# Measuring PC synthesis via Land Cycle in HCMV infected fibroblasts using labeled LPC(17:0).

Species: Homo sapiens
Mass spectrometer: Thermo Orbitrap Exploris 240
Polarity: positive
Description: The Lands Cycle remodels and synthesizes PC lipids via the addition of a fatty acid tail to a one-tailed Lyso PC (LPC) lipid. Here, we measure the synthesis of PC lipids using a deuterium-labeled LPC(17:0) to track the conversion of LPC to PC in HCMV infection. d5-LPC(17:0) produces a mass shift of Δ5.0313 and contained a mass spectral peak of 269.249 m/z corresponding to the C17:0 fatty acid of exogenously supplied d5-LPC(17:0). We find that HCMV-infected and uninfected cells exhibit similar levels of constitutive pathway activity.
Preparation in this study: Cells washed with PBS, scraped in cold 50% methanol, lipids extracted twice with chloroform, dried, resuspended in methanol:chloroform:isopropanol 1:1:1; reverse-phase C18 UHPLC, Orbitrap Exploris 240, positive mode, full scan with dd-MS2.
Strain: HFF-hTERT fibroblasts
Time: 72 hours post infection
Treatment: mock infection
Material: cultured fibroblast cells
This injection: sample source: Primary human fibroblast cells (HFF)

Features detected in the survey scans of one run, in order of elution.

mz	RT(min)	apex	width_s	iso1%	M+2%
1344.2367	12.21	8.2e4	3	-	-
940.7175	12.21	6.6e4	7	-	-
617.4661	12.21	6.0e4	31	-	-
1250.1758	12.23	5.0e5	4	87	46
684.6646	12.23	4.9e5	4	37	-
663.5473	12.23	4.5e5	6	42	-
1351.2972	12.23	3.0e5	4	104	61
1288.1320	12.23	1.9e5	3	79	-
1348.1902	12.23	1.6e5	3	104	-
880.8465	12.23	1.5e5	4	64	-
698.6801	12.23	1.5e5	4	-	-
612.1803	12.23	1.3e5	51	-	-
715.5603	12.23	1.2e5	4	-	-
873.7204	12.23	9.3e4	6	-	-
405.2102	12.23	7.3e4	57	-	-
447.1561	12.23	5.7e4	29	-	-
802.7425	12.24	6.7e5	5	56	18
723.6043	12.24	6.4e5	5	52	17
788.7269	12.24	1.7e5	4	-	-
739.5783	12.24	1.6e5	3	-	-
760.6956	12.24	1.0e5	4	-	-
442.2950	12.24	6.7e4	61	-	-
1506.3413	12.26	1.7e5	6	112	63
1397.8861	12.26	7.5e4	3	-	-
906.2578	12.26	7.5e4	44	-	-
1721.4668	12.27	1.9e5	3	127	98
687.1993	12.27	1.2e5	69	-	-
939.7141	12.27	9.9e4	4	-	-
764.6389	12.27	8.0e4	15	-	-
938.8152	12.27	6.7e4	16	-	-
1720.4650	12.27	6.3e4	4	-	-
277.1797	12.27	6.1e4	65	-	-
512.2642	12.27	5.5e4	28	-	-
897.7291	12.28	5.2e5	8	63	22
1532.3564	12.28	3.2e5	6	151	65
466.2587	12.28	2.7e5	65	-	-
1063.8654	12.28	1.9e5	7	91	-
949.7426	12.28	1.5e5	7	-	-
732.5519	12.28	1.3e5	10	-	-
1035.9131	12.28	9.9e4	5	-	-
393.2909	12.28	9.7e4	13	-	-
1302.2076	12.30	4.9e5	4	67	45
950.8157	12.30	3.9e5	7	70	-
651.6064	12.30	1.9e5	4	-	-
259.2419	12.30	1.8e5	4	-	-
257.2264	12.30	1.4e5	5	-	-
247.2419	12.30	9.6e4	6	-	-
720.4098	12.30	8.8e4	16	-	-
955.7714	12.30	8.3e4	3	-	-
415.2115	12.30	8.3e4	48	-	-
484.1553	12.30	7.2e4	4	-	-
229.1949	12.30	5.7e4	3	-	-
484.2752	12.30	5.0e4	7	-	-
1019.9501	12.31	5.2e5	4	79	-
741.5760	12.31	4.2e5	6	51	-
735.5590	12.31	1.7e5	5	-	-
731.5472	12.31	1.6e5	5	-	-
273.2575	12.31	1.3e5	4	-	-
928.8438	12.31	1.3e5	6	77	-
803.5459	12.31	1.2e5	3	-	-
809.5634	12.31	1.2e5	4	-	-
371.1011	12.31	9.1e4	20	-	-
215.1793	12.31	8.6e4	7	-	-
922.8782	12.32	6.3e5	4	65	-
695.6438	12.32	6.3e5	6	58	-
724.6958	12.32	4.9e5	6	49	-
750.7113	12.32	4.7e5	6	37	-
906.8622	12.32	3.9e5	6	63	-
1340.1635	12.32	3.9e5	5	119	56
1970.8377	12.32	3.7e5	4	81	-
1403.3276	12.32	3.4e5	4	91	78
682.6489	12.32	2.8e5	6	48	-
603.5344	12.32	2.6e5	7	-	-
758.5662	12.32	2.4e5	6	56	-
243.2107	12.32	2.0e5	5	-	-
934.8940	12.32	1.6e5	4	65	-
287.2731	12.32	1.3e5	8	-	-
435.3216	12.32	1.0e5	13	-	-
642.3421	12.32	9.4e4	21	-	-
386.3781	12.32	8.5e4	7	-	-
462.2657	12.32	6.9e4	25	-	-
769.6731	12.32	5.8e4	40	-	-
209.1172	12.34	5.8e5	53	-	-
706.6489	12.34	4.4e5	5	43	-
790.7425	12.34	2.3e5	4	81	-
843.7395	12.34	1.7e5	4	-	-
1559.3750	12.34	1.7e5	3	-	-
558.4208	12.34	1.1e5	16	-	-
617.4659	12.34	8.9e4	7	-	-
663.6093	12.34	8.5e4	8	-	-
420.3190	12.34	5.0e4	14	-	-
711.6043	12.35	2.3e5	4	64	-
1312.1903	12.35	1.9e5	4	79	-
1307.2343	12.35	1.2e5	3	-	-
966.7329	12.35	6.4e4	9	-	-
681.4830	12.35	5.6e4	16	-	-
992.7489	12.36	5.8e4	5	-	-
923.7447	12.38	6.3e5	6	58	19
1010.9095	12.38	3.8e5	9	68	-
914.8153	12.38	1.8e5	13	66	-
931.7707	12.38	1.6e5	8	75	-
656.6336	12.38	1.3e5	5	-	-
429.1455	12.38	1.1e5	51	-	-
975.7588	12.38	9.5e4	7	-	-
604.5378	12.38	7.7e4	11	-	-
958.8429	12.38	6.1e4	7	-	-
828.7582	12.39	5.3e5	5	83	25
749.6199	12.39	5.1e5	4	58	19
740.7276	12.39	3.0e5	4	42	-
930.8293	12.39	2.5e5	7	42	-
765.5935	12.39	1.1e5	5	-	-
786.7111	12.39	1.0e5	3	-	-
976.8315	12.39	9.7e4	13	78	-
814.7430	12.39	9.5e4	3	64	-
726.7119	12.39	8.2e4	3	-	-
723.6043	12.39	7.7e4	4	-	-
997.8971	12.39	6.5e4	5	-	-
493.2584	12.39	5.9e4	24	-	-
869.7555	12.41	3.5e5	6	66	19
383.3672	12.41	1.3e5	10	29	-
802.7428	12.41	8.8e4	4	-	-
426.3425	12.41	5.3e4	25	-	-
579.4019	12.41	5.3e4	14	-	-
952.8315	12.42	3.8e5	7	60	-
1338.2053	12.42	7.6e4	6	113	-
551.3561	12.42	5.5e4	21	-	-
563.4133	12.42	4.9e4	4	-	-
764.7271	12.43	3.3e5	6	62	-
715.5783	12.43	3.3e5	6	57	-
736.6961	12.43	2.6e5	6	61	-
1036.9256	12.43	2.0e5	7	86	-
649.5891	12.43	1.2e5	3	-	-
1377.2253	12.43	1.2e5	3	-	-
957.7870	12.43	9.9e4	7	65	-
885.7293	12.43	7.6e4	4	78	-
492.4256	12.45	7.9e4	149	-	-
776.7271	12.45	7.8e4	6	-	-
681.4831	12.46	5.0e4	12	-	-
1795.4847	12.47	1.1e5	4	114	96
940.8316	12.47	1.0e5	16	80	-
902.7276	12.47	6.6e4	76	-	-
895.7715	12.49	2.0e5	7	-	-
973.7241	12.49	8.2e4	7	-	-
1053.8665	12.49	7.6e4	16	-	-
974.9070	12.50	5.2e5	13	67	25
907.2581	12.50	8.5e4	14	-	-
467.2211	12.50	7.3e4	175	-	-
770.6801	12.52	5.6e5	4	51	17
854.7739	12.52	3.7e5	4	64	-
775.6355	12.52	2.5e5	4	65	-
968.7689	12.52	1.5e5	19	77	33
676.6080	12.52	1.1e5	4	-	-
754.7432	12.52	1.1e5	4	-	-
670.6495	12.52	7.3e4	4	-	-
791.6097	12.52	6.3e4	4	-	-
934.7898	12.53	1.5e5	12	28	-
687.6044	12.54	5.4e5	9	53	15
766.7430	12.54	4.3e5	8	55	18
873.7294	12.54	3.8e5	5	63	15
682.6491	12.54	3.8e5	8	40	11
908.8628	12.54	2.7e5	7	72	30
1317.1151	12.54	1.4e5	23	-	-
579.5345	12.54	1.2e5	9	37	-
998.9098	12.54	1.1e5	17	66	-
703.5814	12.54	8.0e4	16	-	-
925.7416	12.54	7.4e4	3	-	-
258.2701	12.54	7.3e4	103	-	-
724.6960	12.54	7.3e4	7	-	-
551.5032	12.54	7.2e4	3	-	-
967.8509	12.54	5.4e4	9	-	-
209.1172	12.56	5.5e5	13	-	-
1052.8633	12.56	1.2e5	15	-	-
355.0699	12.56	6.6e4	44	-	-
764.6389	12.56	5.2e4	13	-	-
1012.9255	12.57	4.7e5	11	65	-
978.8471	12.57	1.4e5	16	72	-
700.2516	12.57	6.2e4	44	-	-
1062.9416	12.57	4.9e4	7	-	-
790.7426	12.58	2.6e5	5	58	-
741.5942	12.58	2.6e5	5	58	-
762.7114	12.58	2.1e5	5	61	-
933.7866	12.58	1.8e5	12	-	-
802.7429	12.58	8.6e4	5	51	-
916.8314	12.60	2.7e5	12	60	-
1318.1190	12.60	9.9e4	22	-	-
577.5190	12.60	9.4e4	10	-	-
776.7269	12.60	7.7e4	4	-	-
921.7869	12.60	6.0e4	10	-	-
951.7585	12.61	1.3e5	5	-	-
441.2976	12.61	6.6e4	23	-	-
402.2083	12.61	5.2e4	23	-	-
899.7450	12.63	4.5e5	6	76	26
605.5502	12.63	7.4e4	11	-	-
1319.1281	12.64	9.2e4	16	83	45
288.9219	12.64	5.3e4	91	-	-
708.6646	12.65	1.0e5	6	42	-
959.8024	12.65	9.6e4	7	48	-
835.2378	12.65	5.6e4	35	-	-
968.7485	12.65	5.1e4	6	-	-
756.6975	12.65	5.1e4	11	-	-
